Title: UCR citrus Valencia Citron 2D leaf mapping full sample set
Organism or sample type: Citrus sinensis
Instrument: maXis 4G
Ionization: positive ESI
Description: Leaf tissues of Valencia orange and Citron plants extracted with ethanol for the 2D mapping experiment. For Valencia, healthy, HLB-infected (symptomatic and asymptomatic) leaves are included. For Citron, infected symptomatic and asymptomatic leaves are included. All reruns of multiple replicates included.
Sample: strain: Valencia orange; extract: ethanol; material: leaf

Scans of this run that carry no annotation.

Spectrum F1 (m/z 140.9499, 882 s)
mass=88.929;height=3 / mass=88.945;height=4 / mass=90.942;height=4 / mass=96.970;height=3 / mass=98.971;height=12 / mass=99.947;height=3 / mass=99.977;height=4 / mass=100.955;height=3 / mass=107.949;height=4 / mass=110.960;height=3 / mass=112.955;height=3 / mass=113.963;height=4 / mass=116.941;height=2 / mass=116.982;height=5 / mass=117.933;height=4 / mass=117.956;height=3 / mass=118.944;height=6 / mass=119.950;height=4 / mass=125.958;height=7 / mass=128.948;height=3 / mass=128.963;height=4 / mass=129.956;height=2 / mass=129.985;height=4 / mass=130.962;height=6 / mass=131.943;height=3 / mass=131.975;height=8 / mass=132.956;height=3 / mass=133.968;height=3 / mass=140.949;height=100

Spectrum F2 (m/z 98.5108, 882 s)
mass=77.997;height=9 / mass=85.023;height=3 / mass=87.003;height=100 / mass=88.003;height=16 / mass=89.963;height=2 / mass=90.945;height=4 / mass=91.057;height=4 / mass=92.947;height=2 / mass=93.012;height=3 / mass=95.009;height=2 / mass=96.008;height=85 / mass=97.007;height=19

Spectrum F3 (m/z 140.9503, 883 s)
mass=83.928;height=3 / mass=84.962;height=2 / mass=88.952;height=2 / mass=90.947;height=2 / mass=96.977;height=3 / mass=97.968;height=5 / mass=98.973;height=15 / mass=99.943;height=2 / mass=100.943;height=3 / mass=108.957;height=3 / mass=111.945;height=3 / mass=111.966;height=2 / mass=113.962;height=5 / mass=116.982;height=8 / mass=117.935;height=2 / mass=118.011;height=4 / mass=118.033;height=3 / mass=118.944;height=9 / mass=118.965;height=5 / mass=119.947;height=2 / mass=121.965;height=2 / mass=122.911;height=1 / mass=123.044;height=1 / mass=126.974;height=3 / mass=127.021;height=3 / mass=128.943;height=6 / mass=130.965;height=4 / mass=131.973;height=4 / mass=132.991;height=3 / mass=134.997;height=3 / mass=136.953;height=3 / mass=140.950;height=100

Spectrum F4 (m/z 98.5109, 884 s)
mass=77.996;height=11 / mass=78.998;height=7 / mass=87.003;height=100 / mass=88.005;height=16 / mass=88.024;height=7 / mass=89.941;height=2 / mass=95.009;height=5 / mass=95.854;height=2 / mass=96.008;height=73 / mass=96.122;height=2 / mass=97.008;height=23

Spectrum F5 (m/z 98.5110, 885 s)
mass=77.000;height=3 / mass=77.997;height=11 / mass=78.998;height=6 / mass=82.993;height=2 / mass=86.006;height=4 / mass=86.947;height=3 / mass=87.003;height=100 / mass=88.003;height=13 / mass=90.944;height=3 / mass=92.886;height=3 / mass=96.008;height=67 / mass=97.008;height=21

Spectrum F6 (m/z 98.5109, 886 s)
mass=77.998;height=6 / mass=86.006;height=7 / mass=86.924;height=2 / mass=87.003;height=59 / mass=88.004;height=7 / mass=88.021;height=9 / mass=89.092;height=3 / mass=90.947;height=6 / mass=96.008;height=100 / mass=97.010;height=17

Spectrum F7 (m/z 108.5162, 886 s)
mass=77.998;height=35 / mass=81.937;height=6 / mass=86.005;height=30 / mass=87.003;height=100 / mass=95.010;height=6 / mass=95.985;height=5 / mass=96.007;height=85 / mass=97.016;height=9 / mass=97.994;height=6 / mass=98.017;height=20 / mass=98.953;height=10 / mass=99.013;height=8 / mass=99.943;height=6 / mass=104.015;height=7 / mass=105.011;height=5 / mass=106.033;height=9

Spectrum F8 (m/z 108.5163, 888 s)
mass=77.999;height=13 / mass=86.006;height=9 / mass=87.003;height=100 / mass=88.023;height=3 / mass=88.956;height=4 / mass=90.935;height=3 / mass=95.012;height=6 / mass=96.009;height=52 / mass=97.028;height=29 / mass=98.012;height=8 / mass=99.950;height=3 / mass=105.024;height=4 / mass=106.032;height=19

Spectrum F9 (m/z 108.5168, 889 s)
mass=77.001;height=19 / mass=77.998;height=18 / mass=86.004;height=16 / mass=87.003;height=100 / mass=95.010;height=5 / mass=96.008;height=40 / mass=97.022;height=5 / mass=97.989;height=5 / mass=98.011;height=5 / mass=99.949;height=5 / mass=105.013;height=7 / mass=106.032;height=15

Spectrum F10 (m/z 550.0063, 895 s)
mass=93.016;height=8 / mass=113.964;height=7 / mass=115.957;height=29 / mass=131.980;height=7 / mass=133.967;height=43 / mass=151.978;height=17 / mass=185.167;height=9 / mass=232.920;height=7 / mass=247.934;height=7 / mass=275.777;height=8 / mass=319.933;height=7 / mass=337.942;height=7 / mass=348.819;height=8 / mass=366.742;height=9 / mass=368.805;height=8 / mass=384.838;height=7 / mass=448.761;height=7 / mass=462.989;height=12 / mass=464.728;height=7 / mass=470.992;height=13 / mass=471.488;height=7 / mass=471.977;height=7 / mass=479.995;height=8 / mass=498.491;height=14 / mass=507.763;height=9 / mass=509.968;height=10 / mass=523.915;height=8 / mass=526.495;height=7 / mass=526.991;height=100 / mass=527.497;height=22 / mass=527.982;height=8 / mass=528.016;height=7 / mass=534.487;height=8 / mass=536.996;height=10 / mass=538.005;height=7 / mass=538.498;height=13

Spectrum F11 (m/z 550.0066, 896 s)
mass=74.932;height=19 / mass=95.002;height=11 / mass=113.963;height=12 / mass=115.957;height=46 / mass=133.970;height=49 / mass=183.947;height=13 / mass=245.936;height=10 / mass=247.924;height=16 / mass=249.899;height=13 / mass=265.939;height=9 / mass=299.926;height=10 / mass=320.919;height=12 / mass=349.804;height=11 / mass=383.199;height=10 / mass=384.143;height=10 / mass=399.336;height=10 / mass=423.218;height=9 / mass=451.957;height=14 / mass=453.965;height=10 / mass=463.044;height=13 / mass=467.411;height=12 / mass=471.998;height=14 / mass=485.263;height=10 / mass=496.461;height=9 / mass=500.512;height=9 / mass=515.472;height=9 / mass=519.496;height=9 / mass=523.945;height=9 / mass=526.005;height=20 / mass=526.812;height=9 / mass=526.987;height=100 / mass=527.040;height=9 / mass=527.485;height=22 / mass=527.993;height=22 / mass=528.494;height=12 / mass=536.997;height=16

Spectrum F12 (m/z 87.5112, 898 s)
mass=76.940;height=6 / mass=77.002;height=12 / mass=77.998;height=100 / mass=79.994;height=5 / mass=82.996;height=30 / mass=86.005;height=23

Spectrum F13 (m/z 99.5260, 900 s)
mass=77.992;height=4 / mass=78.993;height=4 / mass=82.996;height=12 / mass=86.005;height=4 / mass=87.004;height=100 / mass=88.002;height=8 / mass=89.998;height=4 / mass=90.950;height=5 / mass=96.007;height=26 / mass=97.008;height=14 / mass=98.008;height=11

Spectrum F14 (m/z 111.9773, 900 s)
mass=77.997;height=8 / mass=78.996;height=3 / mass=82.993;height=2 / mass=87.003;height=100 / mass=88.004;height=21 / mass=88.950;height=2 / mass=89.003;height=9 / mass=89.940;height=2 / mass=90.948;height=22 / mass=91.003;height=4 / mass=91.939;height=3 / mass=96.008;height=31 / mass=97.009;height=19 / mass=98.001;height=4 / mass=99.010;height=7 / mass=99.946;height=12 / mass=100.941;height=6 / mass=105.937;height=3 / mass=106.006;height=3 / mass=108.956;height=8 / mass=109.944;height=3
